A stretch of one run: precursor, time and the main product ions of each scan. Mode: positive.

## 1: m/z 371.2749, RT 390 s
<pre>
#1 135.116,733
#2 145.098,733
#3 173.132,1417
#4 187.143,733
#5 189.160,1124
#6 215.180,863
#7 233.224,798
#8 240.019,994
#9 252.243,765
#10 273.263,733
#11 279.936,1091
#12 313.282,1433
#13 369.348,2411
#14 371.276,10000
</pre>

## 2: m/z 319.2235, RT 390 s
<pre>
#1 125.831,1342
#2 151.098,1686
#3 203.106,1532
#4 207.136,1265
#5 250.177,1532
#6 253.160,2222
#7 269.245,1609
#8 281.123,1379
#9 298.317,1226
#10 301.215,2798
#11 302.218,1342
#12 303.239,1801
#13 317.208,3218
#14 319.223,10000
</pre>

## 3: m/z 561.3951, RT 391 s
<pre>
#1 229.138,765
#2 232.133,660
#3 267.117,634
#4 289.941,594
#5 345.196,580
#6 359.211,620
#7 459.269,1174
#8 515.974,646
#9 538.309,699
#10 540.329,580
#11 557.766,646
#12 558.410,580
#13 559.323,858
#14 561.396,10000
</pre>

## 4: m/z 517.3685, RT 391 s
<pre>
#1 110.975,1136
#2 151.064,1477
#3 217.131,1477
#4 230.073,1307
#5 253.043,1505
#6 339.156,1165
#7 483.784,1477
#8 485.281,1250
#9 514.359,1421
#10 514.623,1307
#11 514.957,1648
#12 515.363,2245
#13 515.622,1193
#14 517.373,10000
</pre>

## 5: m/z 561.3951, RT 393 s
<pre>
#1 200.068,1128
#2 331.212,1090
#3 354.140,937
#4 408.992,1071
#5 417.203,1052
#6 447.235,1071
#7 475.207,1052
#8 504.358,822
#9 510.775,1109
#10 515.333,861
#11 543.039,937
#12 559.365,918
#13 559.676,918
#14 561.400,10000
</pre>

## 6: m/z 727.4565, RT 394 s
<pre>
#1 161.115,650
#2 199.092,600
#3 244.935,700
#4 281.033,662
#5 287.154,650
#6 463.249,612
#7 495.246,612
#8 527.521,737
#9 628.473,750
#10 649.448,7661
#11 650.448,2637
#12 651.441,662
#13 663.342,1925
#14 727.459,10000
</pre>

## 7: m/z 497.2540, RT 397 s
<pre>
#1 171.074,675
#2 246.182,948
#3 264.161,740
#4 316.726,740
#5 348.217,756
#6 431.223,1238
#7 431.714,1029
#8 446.289,1608
#9 446.776,707
#10 447.284,852
#11 447.802,740
#12 494.236,804
#13 494.743,723
#14 497.254,10000
</pre>

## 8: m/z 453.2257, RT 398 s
<pre>
#1 215.129,1240
#2 239.101,740
#3 261.177,840
#4 287.145,780
#5 314.276,840
#6 315.185,880
#7 371.171,740
#8 388.278,1040
#9 402.761,820
#10 403.255,1320
#11 415.152,760
#12 429.223,1040
#13 450.236,940
#14 453.226,10000
</pre>

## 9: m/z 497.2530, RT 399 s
<pre>
#1 129.050,2174
#2 226.951,4783
#3 238.188,2435
#4 245.075,1565
#5 270.978,1913
#6 293.231,2130
#7 333.658,1652
#8 362.935,1565
#9 431.210,2610
#10 446.141,1913
#11 446.801,2391
#12 451.208,1957
#13 495.322,3523
#14 497.253,10000
</pre>

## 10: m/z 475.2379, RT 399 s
<pre>
#1 109.098,1746
#2 162.206,1746
#3 239.080,2103
#4 270.982,2222
#5 324.158,1666
#6 362.958,2301
#7 409.708,1904
#8 413.779,2024
#9 416.342,1984
#10 434.236,2103
#11 439.323,2024
#12 473.233,2063
#13 473.344,5078
#14 475.238,10000
</pre>

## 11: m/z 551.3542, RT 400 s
<pre>
#1 127.028,858
#2 143.087,955
#3 186.085,838
#4 213.134,1169
#5 250.214,838
#6 287.141,936
#7 399.747,838
#8 451.234,897
#9 487.050,1033
#10 519.352,1169
#11 529.983,1033
#12 536.491,818
#13 549.013,1715
#14 551.354,10000
</pre>

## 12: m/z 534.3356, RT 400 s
<pre>
#1 93.081,2568
#2 115.109,2917
#3 278.899,3125
#4 325.237,2639
#5 407.142,2500
#6 423.102,2986
#7 508.618,3057
#8 524.340,2778
#9 531.281,2568
#10 531.379,8193
#11 531.570,4236
#12 532.323,2500
#13 532.371,6387
#14 534.336,10000
</pre>

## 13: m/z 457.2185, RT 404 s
<pre>
#1 142.942,1064
#2 147.110,870
#3 202.774,812
#4 213.111,774
#5 240.241,890
#6 244.860,967
#7 370.666,948
#8 377.263,851
#9 389.267,890
#10 415.181,832
#11 433.146,793
#12 454.291,793
#13 455.313,1334
#14 457.219,10000
</pre>

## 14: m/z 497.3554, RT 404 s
<pre>
#1 142.939,1438
#2 171.051,1863
#3 226.950,1144
#4 267.149,1372
#5 271.166,10000
#6 272.169,1209
#7 380.242,1372
#8 413.184,1307
#9 475.784,1732
#10 491.338,1144
#11 494.825,1830
#12 495.325,1569
#13 495.372,1635
#14 497.362,5000
</pre>

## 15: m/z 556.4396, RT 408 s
<pre>
#1 133.087,1388
#2 177.104,1279
#3 257.253,1139
#4 371.232,1887
#5 489.150,889
#6 492.230,858
#7 519.834,967
#8 539.412,8315
#9 540.415,1716
#10 541.401,1108
#11 542.425,1061
#12 553.333,1139
#13 554.335,1232
#14 556.441,10000
</pre>

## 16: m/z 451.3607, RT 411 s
<pre>
#1 133.086,6377
#2 134.093,3423
#3 177.113,5503
#4 196.105,3423
#5 213.223,5503
#6 214.220,3289
#7 283.180,5571
#8 284.164,3557
#9 345.308,3154
#10 351.236,3088
#11 383.183,3154
#12 384.172,3354
#13 449.261,4766
#14 451.364,10000
</pre>

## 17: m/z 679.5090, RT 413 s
<pre>
#1 134.100,690
#2 226.959,815
#3 246.120,831
#4 249.016,737
#5 280.256,768
#6 317.173,659
#7 327.870,690
#8 343.218,831
#9 349.172,1615
#10 350.264,721
#11 351.251,10000
#12 352.255,2524
#13 613.796,721
#14 677.714,690
</pre>

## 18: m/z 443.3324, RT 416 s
<pre>
#1 146.107,410
#2 158.958,840
#3 168.040,492
#4 178.064,901
#5 197.123,820
#6 355.197,615
#7 383.189,1107
#8 401.224,901
#9 410.281,840
#10 425.361,758
#11 441.288,635
#12 441.306,266
#13 441.326,594
#14 443.333,10000
</pre>

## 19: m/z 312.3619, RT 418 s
<pre>
#1 111.114,454
#2 139.113,387
#3 152.166,309
#4 164.143,309
#5 164.215,348
#6 171.129,561
#7 193.928,435
#8 195.127,319
#9 225.229,329
#10 239.240,406
#11 247.248,396
#12 259.242,493
#13 303.177,358
#14 312.362,10000
</pre>

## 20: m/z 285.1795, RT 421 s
<pre>
#1 145.096,792
#2 223.205,1122
#3 239.200,1254
#4 244.231,1056
#5 249.264,1188
#6 257.249,1420
#7 265.181,990
#8 266.258,1155
#9 285.181,10000
</pre>

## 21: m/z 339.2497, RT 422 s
<pre>
#1 119.896,692
#2 150.978,713
#3 156.867,587
#4 195.019,985
#5 204.939,922
#6 263.146,1153
#7 269.820,671
#8 315.176,210
#9 321.130,859
#10 337.107,797
#11 337.121,944
#12 337.291,482
#13 339.250,10000
</pre>

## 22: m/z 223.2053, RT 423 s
<pre>
#1 80.941,3103
#2 93.079,2561
#3 119.085,1035
#4 121.102,2020
#5 122.103,2118
#6 136.117,1478
#7 165.165,2413
#8 185.044,1182
#9 200.975,1331
#10 205.197,3350
#11 223.209,10000
</pre>

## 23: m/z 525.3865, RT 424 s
<pre>
#1 163.968,908
#2 248.216,965
#3 283.250,811
#4 285.180,10000
#5 288.202,946
#6 311.204,850
#7 313.222,772
#8 323.216,772
#9 413.265,1564
#10 488.339,830
#11 509.403,1023
#12 522.305,830
#13 522.800,830
#14 523.402,869
</pre>

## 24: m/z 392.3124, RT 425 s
<pre>
#1 132.004,2954
#2 222.139,2349
#3 232.163,3105
#4 236.165,2954
#5 261.178,3030
#6 262.182,9619
#7 264.191,3257
#8 286.182,3484
#9 311.176,2122
#10 323.277,3181
#11 336.142,2576
#12 377.321,3181
#13 390.222,2424
#14 392.311,10000
</pre>

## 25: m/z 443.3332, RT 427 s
<pre>
#1 140.846,507
#2 153.049,400
#3 194.186,365
#4 294.128,341
#5 334.185,412
#6 348.310,459
#7 365.317,341
#8 377.197,377
#9 377.258,542
#10 385.186,389
#11 420.331,389
#12 441.301,377
#13 441.317,565
#14 443.336,10000
</pre>

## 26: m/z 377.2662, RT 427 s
<pre>
#1 135.114,4028
#2 158.970,3958
#3 189.136,4097
#4 195.116,3818
#5 268.031,1042
#6 295.269,2568
#7 297.139,1111
#8 321.246,3125
#9 335.208,2291
#10 338.203,2084
#11 356.376,2084
#12 374.301,5278
#13 375.287,3818
#14 377.269,10000
</pre>

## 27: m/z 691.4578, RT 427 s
<pre>
#1 284.890,2722
#2 347.193,3101
#3 348.288,2722
#4 413.965,3228
#5 421.895,2786
#6 436.828,4114
#7 514.005,2786
#8 578.486,2659
#9 620.312,2722
#10 621.031,3545
#11 622.420,3354
#12 659.849,2849
#13 674.263,3923
#14 691.455,10000
</pre>

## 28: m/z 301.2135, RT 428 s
<pre>
#1 96.000,1991
#2 97.881,974
#3 111.115,1239
#4 180.176,1151
#5 189.116,797
#6 189.141,1947
#7 212.188,1504
#8 219.215,1549
#9 234.276,1504
#10 240.226,1106
#11 282.266,1372
#12 299.129,1593
#13 299.199,1770
#14 301.214,10000
</pre>

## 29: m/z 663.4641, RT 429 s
<pre>
#1 113.976,1915
#2 233.193,2852
#3 263.861,2000
#4 273.198,1873
#5 289.105,1830
#6 577.314,2085
#7 588.790,2000
#8 597.491,1873
#9 632.876,2213
#10 659.942,2213
#11 661.374,1744
#12 661.425,2213
#13 661.478,2170
#14 663.464,10000
</pre>

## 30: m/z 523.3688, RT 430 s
<pre>
#1 251.191,2318
#2 266.242,2318
#3 273.181,6729
#4 274.116,2046
#5 274.180,4863
#6 281.260,2410
#7 295.290,2228
#8 312.272,2546
#9 327.035,2091
#10 417.329,2363
#11 507.357,2136
#12 521.277,2181
#13 521.375,3455
#14 523.373,10000
</pre>

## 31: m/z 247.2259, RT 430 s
<pre>
#1 89.055,1399
#2 103.981,1247
#3 135.049,1171
#4 137.129,1145
#5 153.135,1603
#6 229.218,10000
#7 230.220,738
#8 230.795,407
#9 247.230,1018
</pre>

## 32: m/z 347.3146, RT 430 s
<pre>
#1 133.088,4376
#2 213.844,1979
#3 233.092,3440
#4 247.136,3231
#5 283.880,3126
#6 285.176,5209
#7 292.274,6148
#8 303.184,4794
#9 303.233,4168
#10 307.240,2813
#11 342.772,3335
#12 344.768,2709
#13 345.235,10000
#14 347.315,3231
</pre>

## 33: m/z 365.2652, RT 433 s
<pre>
#1 118.853,1003
#2 135.111,1182
#3 158.960,720
#4 181.852,797
#5 226.948,1260
#6 226.968,1285
#7 269.140,1054
#8 299.184,668
#9 303.222,617
#10 304.225,797
#11 360.691,745
#12 362.261,565
#13 365.266,10000
</pre>

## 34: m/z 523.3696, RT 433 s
<pre>
#1 144.974,8302
#2 148.082,9249
#3 183.148,8302
#4 207.016,6979
#5 225.160,7927
#6 273.165,7547
#7 297.181,7172
#8 344.898,7359
#9 367.203,7172
#10 458.799,7172
#11 460.297,9057
#12 520.278,7927
#13 521.314,10000
#14 521.823,8302
</pre>

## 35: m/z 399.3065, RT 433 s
<pre>
#1 138.932,238
#2 199.132,486
#3 209.244,276
#4 235.130,257
#5 269.271,295
#6 292.118,238
#7 311.292,295
#8 357.715,400
#9 394.836,267
#10 395.299,305
#11 397.198,1705
#12 397.262,905
#13 397.288,895
#14 399.307,10000
</pre>

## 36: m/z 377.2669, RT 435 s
<pre>
#1 205.767,822
#2 263.124,894
#3 267.175,894
#4 288.016,749
#5 295.267,1305
#6 296.267,894
#7 307.221,870
#8 311.190,870
#9 311.267,1305
#10 319.221,724
#11 357.275,797
#12 375.256,1135
#13 375.300,1183
#14 377.265,10000
</pre>

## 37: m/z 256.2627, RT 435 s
<pre>
#1 106.953,1273
#2 125.100,1415
#3 139.153,472
#4 163.039,1792
#5 173.135,1792
#6 173.919,2264
#7 177.136,2264
#8 191.175,2971
#9 219.215,3396
#10 220.209,896
#11 238.216,755
#12 256.262,10000
</pre>

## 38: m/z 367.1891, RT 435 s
<pre>
#1 80.065,1483
#2 188.045,798
#3 203.838,1711
#4 221.215,1179
#5 228.193,1597
#6 250.772,1179
#7 299.185,1293
#8 301.261,1711
#9 303.139,1445
#10 360.139,1597
#11 365.138,2737
#12 365.163,1597
#13 365.269,10000
#14 367.187,7832
</pre>

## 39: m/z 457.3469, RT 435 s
<pre>
#1 138.054,1869
#2 202.961,1768
#3 239.761,1818
#4 252.876,2524
#5 323.199,1364
#6 336.179,2122
#7 352.651,2070
#8 375.259,1869
#9 392.183,1566
#10 399.194,1919
#11 409.044,1465
#12 411.213,2222
#13 423.791,2474
#14 457.348,10000
</pre>

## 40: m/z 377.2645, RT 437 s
<pre>
#1 115.056,2236
#2 226.950,1615
#3 236.165,1987
#4 292.979,1118
#5 293.173,1987
#6 295.262,2671
#7 355.133,2361
#8 358.234,1118
#9 359.282,1553
#10 361.682,2610
#11 368.237,2422
#12 375.020,1056
#13 375.306,1366
#14 377.263,10000
</pre>

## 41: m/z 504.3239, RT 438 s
<pre>
#1 149.098,610
#2 184.887,625
#3 203.052,793
#4 221.134,640
#5 235.927,671
#6 270.170,564
#7 348.265,610
#8 353.264,793
#9 367.175,701
#10 417.288,533
#11 448.140,686
#12 493.836,778
#13 501.375,1570
#14 504.325,10000
</pre>

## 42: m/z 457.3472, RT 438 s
<pre>
#1 151.975,5324
#2 202.953,5482
#3 226.911,6130
#4 265.159,6293
#5 319.215,6935
#6 326.121,6451
#7 329.313,5324
#8 339.316,5966
#9 386.097,5966
#10 413.233,7904
#11 423.258,10000
#12 423.290,7257
#13 423.786,8710
#14 455.237,6614
</pre>

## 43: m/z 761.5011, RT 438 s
<pre>
#1 249.158,3984
#2 278.948,4062
#3 389.290,3594
#4 435.352,3359
#5 559.282,3594
#6 685.383,3516
#7 691.344,4141
#8 727.988,3672
#9 731.421,4062
#10 731.825,5859
#11 733.878,3672
#12 758.423,4453
#13 759.953,6328
#14 761.505,10000
</pre>

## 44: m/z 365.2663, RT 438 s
<pre>
#1 115.037,1434
#2 158.960,717
#3 226.955,1633
#4 299.193,3467
#5 300.197,1554
#6 327.157,717
#7 363.171,1355
#8 363.224,1116
#9 363.254,1674
#10 365.265,10000
</pre>

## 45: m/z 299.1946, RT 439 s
<pre>
#1 121.100,870
#2 122.117,847
#3 139.110,1213
#4 150.045,1282
#5 153.128,961
#6 166.038,1121
#7 186.156,984
#8 205.202,1144
#9 220.215,801
#10 234.196,892
#11 238.222,938
#12 243.159,916
#13 283.250,1099
#14 299.195,10000
</pre>

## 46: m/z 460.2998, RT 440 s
<pre>
#1 97.112,503
#2 217.107,603
#3 265.013,804
#4 279.198,675
#5 313.159,603
#6 321.240,575
#7 322.051,646
#8 395.219,632
#9 401.978,891
#10 421.229,589
#11 446.376,517
#12 449.810,503
#13 457.365,503
#14 460.297,10000
</pre>

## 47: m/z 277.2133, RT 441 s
<pre>
#1 98.957,1459
#2 138.054,1803
#3 140.070,1459
#4 175.144,2017
#5 176.048,1245
#6 202.995,901
#7 239.138,1588
#8 247.107,515
#9 275.122,1545
#10 275.149,1588
#11 277.214,10000
</pre>

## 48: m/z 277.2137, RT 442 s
<pre>
#1 149.023,3059
#2 163.148,2015
#3 175.980,4329
#4 237.222,2837
#5 264.087,4402
#6 275.122,2313
#7 277.212,10000
</pre>

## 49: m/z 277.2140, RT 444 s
<pre>
#1 121.098,1555
#2 135.079,1237
#3 150.113,1766
#4 165.162,1555
#5 167.112,2014
#6 217.090,1343
#7 219.209,1378
#8 223.161,1201
#9 237.123,1484
#10 238.216,1484
#11 243.212,3923
#12 275.125,1555
#13 275.284,1414
#14 277.214,10000
</pre>

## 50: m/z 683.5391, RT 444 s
<pre>
#1 228.247,450
#2 233.077,424
#3 280.176,415
#4 353.266,10000
#5 354.269,3088
#6 523.788,415
#7 575.368,432
#8 589.427,1064
#9 590.444,597
#10 680.364,554
</pre>

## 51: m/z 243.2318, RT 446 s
<pre>
#1 89.055,1698
#2 95.087,1771
#3 106.949,1956
#4 109.104,1587
#5 127.080,1476
#6 128.125,1365
#7 143.106,1587
#8 167.140,1698
#9 195.133,1808
#10 205.196,1476
#11 223.205,1439
#12 241.131,1735
#13 241.227,2140
#14 243.232,10000
</pre>

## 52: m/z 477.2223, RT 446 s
<pre>
#1 145.012,3516
#2 167.146,3828
#3 175.144,2969
#4 185.871,3594
#5 270.972,2734
#6 283.742,4688
#7 340.172,3047
#8 357.286,2578
#9 398.129,2578
#10 409.302,2734
#11 409.374,3203
#12 474.318,4219
#13 475.294,2969
#14 477.221,10000
</pre>

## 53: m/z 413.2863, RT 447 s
<pre>
#1 135.049,5610
#2 191.106,5000
#3 287.098,5978
#4 299.197,6954
#5 301.215,5610
#6 304.273,5244
#7 313.201,5000
#8 329.208,10000
#9 345.204,4756
#10 383.290,6341
#11 395.362,4634
#12 397.295,4878
#13 411.229,5000
#14 411.291,8173
</pre>

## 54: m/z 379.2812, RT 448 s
<pre>
#1 98.965,1520
#2 161.191,813
#3 181.088,1131
#4 195.119,1591
#5 215.036,1414
#6 226.947,1060
#7 294.183,883
#8 299.191,1096
#9 311.088,954
#10 313.219,954
#11 335.299,1414
#12 359.297,1414
#13 377.312,2333
#14 379.280,10000
</pre>

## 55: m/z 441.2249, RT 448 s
<pre>
#1 113.136,1763
#2 142.944,1265
#3 151.093,2031
#4 160.124,1992
#5 211.160,958
#6 262.011,881
#7 305.900,1686
#8 333.258,1571
#9 371.210,1342
#10 377.158,1456
#11 416.679,958
#12 418.025,383
#13 439.310,4712
#14 441.225,10000
</pre>

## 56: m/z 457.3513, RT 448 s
<pre>
#1 177.172,5372
#2 244.240,4168
#3 288.198,3055
#4 339.219,10000
#5 354.230,4259
#6 363.304,3705
#7 391.245,4631
#8 393.302,3705
#9 396.217,3796
#10 418.171,4815
#11 454.312,2780
#12 455.276,3518
#13 455.324,2871
#14 455.369,4353
</pre>

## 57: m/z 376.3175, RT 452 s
<pre>
#1 149.923,687
#2 182.987,504
#3 183.884,901
#4 201.159,641
#5 261.200,534
#6 265.246,641
#7 283.257,901
#8 321.230,611
#9 329.740,519
#10 333.222,595
#11 337.176,565
#12 366.307,657
#13 374.295,687
#14 376.320,10000
</pre>

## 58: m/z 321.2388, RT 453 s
<pre>
#1 150.944,1246
#2 213.766,1317
#3 236.025,1566
#4 246.220,1815
#5 263.237,1423
#6 277.176,1174
#7 303.202,961
#8 304.159,961
#9 319.143,925
#10 319.192,925
#11 319.228,1566
#12 321.241,10000
</pre>

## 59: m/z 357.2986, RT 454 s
<pre>
#1 129.091,4414
#2 191.178,3875
#3 212.911,3513
#4 230.202,4233
#5 265.257,10000
#6 266.253,7568
#7 287.199,4055
#8 299.267,3513
#9 314.290,6128
#10 319.303,3875
#11 320.296,4504
#12 321.287,3694
#13 339.286,6938
#14 355.265,9009
</pre>

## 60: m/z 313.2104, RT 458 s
<pre>
#1 125.097,1279
#2 153.167,1311
#3 191.180,1410
#4 252.237,1311
#5 262.182,1541
#6 267.240,1049
#7 282.129,1115
#8 284.135,1410
#9 293.283,1443
#10 306.900,1344
#11 308.761,1803
#12 310.302,1311
#13 311.176,1082
#14 313.212,10000
</pre>

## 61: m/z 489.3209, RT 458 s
<pre>
#1 118.907,1621
#2 173.132,1621
#3 250.174,1428
#4 271.208,1776
#5 299.243,1274
#6 307.217,1699
#7 313.219,1428
#8 356.926,1930
#9 423.323,1853
#10 425.287,1390
#11 486.263,3242
#12 486.348,1351
#13 487.241,1506
#14 489.318,10000
</pre>

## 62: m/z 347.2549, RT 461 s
<pre>
#1 123.111,926
#2 148.179,957
#3 174.073,185
#4 232.983,1111
#5 291.234,1142
#6 307.193,1235
#7 310.818,957
#8 330.217,988
#9 343.815,401
#10 345.175,1142
#11 345.243,2006
#12 347.256,10000
</pre>

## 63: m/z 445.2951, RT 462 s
<pre>
#1 188.124,2081
#2 213.094,2335
#3 313.204,1625
#4 349.905,1827
#5 363.197,1523
#6 378.900,2234
#7 381.212,2335
#8 429.302,660
#9 443.245,1827
#10 443.333,1472
#11 445.290,10000
</pre>

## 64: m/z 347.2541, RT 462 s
<pre>
#1 117.024,565
#2 152.115,601
#3 235.132,692
#4 264.229,455
#5 291.244,747
#6 300.690,601
#7 301.213,765
#8 301.253,583
#9 306.861,419
#10 307.200,619
#11 345.145,765
#12 345.237,1403
#13 345.293,237
#14 347.256,10000
</pre>

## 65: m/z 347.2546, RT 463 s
<pre>
#1 174.162,532
#2 186.775,779
#3 205.030,114
#4 218.826,798
#5 228.975,304
#6 255.897,532
#7 281.210,608
#8 282.861,228
#9 301.215,570
#10 327.283,646
#11 335.318,684
#12 345.236,1350
#13 347.255,10000
</pre>

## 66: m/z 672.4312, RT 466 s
<pre>
#1 131.068,1411
#2 226.956,1694
#3 309.279,1895
#4 343.313,1371
#5 515.251,1895
#6 635.889,1774
#7 636.888,1653
#8 669.502,1895
#9 669.918,2178
#10 670.068,2460
#11 670.129,1774
#12 670.330,1975
#13 670.387,1492
#14 672.435,10000
</pre>

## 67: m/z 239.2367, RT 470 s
<pre>
#1 81.873,4888
#2 95.083,2932
#3 96.087,2256
#4 109.101,10000
#5 137.129,3909
#6 141.163,2708
#7 142.825,3533
#8 175.152,3684
#9 206.155,3533
#10 223.143,2406
#11 237.145,3232
#12 237.225,1504
</pre>

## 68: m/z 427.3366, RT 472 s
<pre>
#1 79.081,900
#2 173.151,818
#3 200.765,798
#4 217.216,736
#5 226.949,920
#6 231.204,777
#7 289.264,757
#8 294.952,1002
#9 301.216,613
#10 325.921,736
#11 374.809,941
#12 385.230,654
#13 425.301,757
#14 427.339,10000
</pre>

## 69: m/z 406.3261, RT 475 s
<pre>
#1 133.083,8032
#2 165.017,4106
#3 177.112,8572
#4 195.122,8572
#5 208.011,8392
#6 236.172,6604
#7 250.171,7852
#8 268.964,7318
#9 358.883,6604
#10 360.323,10000
#11 361.315,8032
#12 363.186,8032
#13 399.254,3926
#14 403.262,5714
</pre>

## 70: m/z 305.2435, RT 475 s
<pre>
#1 131.077,3206
#2 169.973,6791
#3 191.178,10000
#4 247.154,9244
#5 247.245,6040
#6 289.213,6980
#7 289.247,7358
#8 303.143,4527
#9 305.241,8493
</pre>

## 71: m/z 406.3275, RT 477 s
<pre>
#1 209.227,1111
#2 220.168,1051
#3 224.802,1261
#4 321.216,931
#5 339.223,2072
#6 339.288,2102
#7 360.320,1592
#8 361.311,991
#9 365.188,901
#10 371.678,1382
#11 388.239,1201
#12 403.268,1501
#13 403.296,871
#14 406.329,10000
</pre>

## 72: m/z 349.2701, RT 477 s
<pre>
#1 127.850,1196
#2 177.022,331
#3 189.029,967
#4 279.121,840
#5 307.263,1018
#6 311.246,942
#7 320.282,1247
#8 324.097,1272
#9 343.354,967
#10 347.097,636
#11 347.152,1043
#12 347.180,1272
#13 347.260,840
#14 349.270,10000
</pre>

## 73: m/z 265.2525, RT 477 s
<pre>
#1 95.898,1091
#2 135.121,1818
#3 136.122,1055
#4 153.167,2000
#5 165.170,1891
#6 177.162,1672
#7 227.232,1309
#8 244.872,1200
#9 247.239,1237
#10 248.251,3274
#11 256.289,836
#12 263.124,6401
#13 263.156,1018
#14 265.255,10000
</pre>

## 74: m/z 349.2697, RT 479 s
<pre>
#1 106.959,1207
#2 121.015,977
#3 142.167,1092
#4 205.926,977
#5 235.142,1121
#6 263.302,489
#7 268.918,1092
#8 339.188,661
#9 343.365,1466
#10 347.250,1781
#11 349.272,10000
</pre>

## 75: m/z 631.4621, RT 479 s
<pre>
#1 140.060,1633
#2 215.153,1793
#3 327.226,4702
#4 331.219,1793
#5 344.184,1593
#6 353.263,1753
#7 362.921,1593
#8 498.884,1633
#9 585.669,2072
#10 596.391,2629
#11 597.882,2072
#12 629.336,1873
#13 629.736,1832
#14 631.457,10000
</pre>

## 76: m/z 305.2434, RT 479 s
<pre>
#1 235.126,2456
#2 276.964,2983
#3 279.254,1053
#4 303.132,3684
#5 303.163,3420
#6 305.241,10000
</pre>

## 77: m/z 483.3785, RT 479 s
<pre>
#1 220.073,974
#2 271.900,900
#3 374.220,997
#4 375.251,1071
#5 436.786,1265
#6 437.794,1192
#7 441.119,1022
#8 442.336,1071
#9 452.846,1362
#10 480.571,1241
#11 481.303,1144
#12 481.363,4744
#13 481.821,1168
#14 483.376,10000
</pre>

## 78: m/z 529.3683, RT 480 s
<pre>
#1 153.056,1697
#2 220.141,1481
#3 245.190,1407
#4 327.221,1335
#5 328.238,2021
#6 377.247,1300
#7 387.247,1481
#8 389.265,1300
#9 394.302,1300
#10 463.226,1335
#11 465.160,1913
#12 526.265,1335
#13 526.849,1444
#14 529.373,10000
</pre>

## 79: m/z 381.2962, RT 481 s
<pre>
#1 106.951,1033
#2 161.133,1104
#3 225.901,610
#4 227.955,986
#5 255.220,704
#6 276.064,963
#7 312.198,1104
#8 315.228,2629
#9 316.230,681
#10 338.342,892
#11 364.313,798
#12 379.264,516
#13 379.310,657
#14 381.300,10000
</pre>

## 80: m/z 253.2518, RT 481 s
<pre>
#1 93.068,4771
#2 95.083,6240
#3 98.103,3853
#4 109.106,3853
#5 111.960,2751
#6 123.124,4587
#7 125.128,3853
#8 149.131,3669
#9 183.879,5503
#10 197.817,2935
#11 209.188,10000
#12 222.106,4312
#13 235.239,4036
#14 251.116,3027
</pre>

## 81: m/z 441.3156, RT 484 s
<pre>
#1 108.994,1528
#2 175.133,1653
#3 236.126,2067
#4 251.179,2148
#5 255.210,1653
#6 270.193,2314
#7 289.227,1694
#8 327.240,1570
#9 346.074,1694
#10 381.296,1611
#11 418.188,1653
#12 439.303,1818
#13 439.365,1859
#14 441.319,10000
</pre>

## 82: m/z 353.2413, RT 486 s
<pre>
#1 93.070,1298
#2 99.058,1534
#3 139.120,1239
#4 158.968,1327
#5 204.994,1239
#6 253.199,1121
#7 260.118,1180
#8 265.256,1239
#9 295.273,1062
#10 299.236,1387
#11 313.299,2419
#12 332.304,2183
#13 351.287,1327
#14 353.242,10000
</pre>

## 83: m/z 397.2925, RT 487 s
<pre>
#1 259.322,1962
#2 265.250,2659
#3 291.968,1646
#4 301.143,2216
#5 315.216,2468
#6 321.862,3164
#7 327.223,3291
#8 329.263,2468
#9 336.168,1836
#10 353.283,2216
#11 354.294,2279
#12 355.306,2722
#13 395.319,1836
#14 397.290,10000
</pre>

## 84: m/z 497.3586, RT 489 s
<pre>
#1 217.166,2942
#2 226.950,6045
#3 293.224,2566
#4 315.228,3315
#5 362.919,2996
#6 381.277,3635
#7 382.006,3154
#8 385.239,3743
#9 429.319,2727
#10 461.793,2620
#11 465.315,2996
#12 466.331,5400
#13 494.298,3101
#14 497.357,10000
</pre>

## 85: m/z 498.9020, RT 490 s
<pre>
#1 158.968,1371
#2 226.952,10000
#3 228.954,1246
#4 280.266,1807
#5 294.948,1339
#6 362.931,2554
#7 381.271,1215
#8 419.375,1215
#9 437.294,1401
#10 465.308,1652
#11 466.315,1776
#12 496.337,1401
#13 496.842,1309
#14 497.363,3801
</pre>

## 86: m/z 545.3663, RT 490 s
<pre>
#1 142.939,1343
#2 154.053,1288
#3 177.059,1178
#4 235.178,1041
#5 264.129,1616
#6 358.310,1178
#7 463.400,1205
#8 479.322,1041
#9 504.609,1561
#10 542.186,1205
#11 542.714,1726
#12 543.298,3726
#13 543.407,1233
#14 545.368,10000
</pre>

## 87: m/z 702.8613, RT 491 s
<pre>
#1 226.953,2856
#2 362.922,2517
#3 381.313,2856
#4 430.917,10000
#5 433.279,2585
#6 498.893,2517
#7 510.329,3198
#8 566.881,4490
#9 597.403,3198
#10 670.460,2856
#11 670.948,3062
#12 683.431,3538
#13 684.087,3469
#14 684.207,3401
</pre>

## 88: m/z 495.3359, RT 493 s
<pre>
#1 173.158,596
#2 226.948,1635
#3 287.203,532
#4 288.925,672
#5 294.944,558
#6 300.149,659
#7 375.205,583
#8 380.385,583
#9 398.975,545
#10 429.327,545
#11 455.335,583
#12 492.994,545
#13 493.197,634
#14 495.337,10000
</pre>

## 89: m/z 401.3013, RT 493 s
<pre>
#1 133.962,2134
#2 170.110,1956
#3 193.012,1333
#4 201.066,1689
#5 264.181,1866
#6 288.834,1956
#7 372.411,1422
#8 377.182,1511
#9 398.268,1733
#10 398.331,2089
#11 398.697,2222
#12 399.304,1466
#13 399.335,2622
#14 401.302,10000
</pre>

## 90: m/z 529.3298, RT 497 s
<pre>
#1 253.877,807
#2 342.271,1118
#3 367.817,1221
#4 371.245,952
#5 465.307,931
#6 494.941,891
#7 495.338,9316
#8 495.676,870
#9 495.842,10000
#10 496.339,2629
#11 496.851,973
#12 497.348,1573
#13 509.324,1305
#14 529.331,2319
</pre>

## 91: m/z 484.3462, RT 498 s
<pre>
#1 157.101,5444
#2 173.154,6787
#3 176.138,4285
#4 185.132,6606
#5 214.154,9463
#6 231.196,6162
#7 243.182,10000
#8 272.701,4822
#9 387.271,7144
#10 407.299,4375
#11 430.285,4731
#12 441.332,4375
#13 482.292,4731
#14 482.359,6431
</pre>

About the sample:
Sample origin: Homo sapiens
Acquired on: maXis
Preparation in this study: Skin swabs extracted in 50% ethanol, analysed by LC-MS/MS on a Bruker maXis qTOF.
Run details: material: facial skin swab; time: day 6
Data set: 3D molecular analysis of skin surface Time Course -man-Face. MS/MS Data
